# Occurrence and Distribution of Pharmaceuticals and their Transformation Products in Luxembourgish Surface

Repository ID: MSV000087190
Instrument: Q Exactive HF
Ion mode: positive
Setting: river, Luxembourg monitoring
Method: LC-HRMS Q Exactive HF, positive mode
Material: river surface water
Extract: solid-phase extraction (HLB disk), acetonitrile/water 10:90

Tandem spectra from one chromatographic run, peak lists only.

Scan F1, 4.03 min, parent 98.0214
|mass/charge|height|
|:-:|:-:|
|68.995|350|
|70.065|22|
|78.015|607|
|98.021|1000|

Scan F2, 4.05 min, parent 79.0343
|mass/charge|height|
|:-:|:-:|
|61.011|337|
|62.019|82|
|62.990|36|
|63.998|1000|

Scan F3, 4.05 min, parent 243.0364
|mass/charge|height|
|:-:|:-:|
|180.063|1000|
|197.090|279|

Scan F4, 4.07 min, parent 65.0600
|mass/charge|height|
|:-:|:-:|
|52.036|314|
|53.003|1000|
|54.756|262|

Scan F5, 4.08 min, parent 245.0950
|mass/charge|height|
|:-:|:-:|
|180.063|931|
|181.067|268|
|182.069|1000|
|197.090|239|
|198.094|53|
|199.096|241|

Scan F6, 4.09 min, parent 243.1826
|mass/charge|height|
|:-:|:-:|
|180.063|1000|
|197.090|279|

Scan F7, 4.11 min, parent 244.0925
|mass/charge|height|
|:-:|:-:|
|180.063|215|
|181.066|1000|
|197.090|46|
|198.093|280|

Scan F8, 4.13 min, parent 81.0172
|mass/charge|height|
|:-:|:-:|
|63.007|206|
|64.014|50|
|64.986|21|
|65.994|584|
|81.017|1000|

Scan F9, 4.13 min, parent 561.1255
|mass/charge|height|
|:-:|:-:|
|84.081|91|
|159.073|84|
|179.079|163|
|180.063|1000|
|197.090|551|
|225.085|151|
|229.047|65|
|251.012|43|
|277.028|93|
|279.043|179|
|291.043|223|
|293.059|389|
|305.022|56|
|309.053|80|
|323.033|250|
|337.049|211|
|341.044|68|
|483.096|41|

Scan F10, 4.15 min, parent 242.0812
|mass/charge|height|
|:-:|:-:|
|69.070|26|
|180.063|1000|
|197.090|268|
|214.217|71|

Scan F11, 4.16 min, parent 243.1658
|mass/charge|height|
|:-:|:-:|
|180.063|1000|
|197.090|288|

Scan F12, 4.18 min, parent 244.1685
|mass/charge|height|
|:-:|:-:|
|180.063|213|
|181.066|1000|
|197.090|43|
|198.093|275|
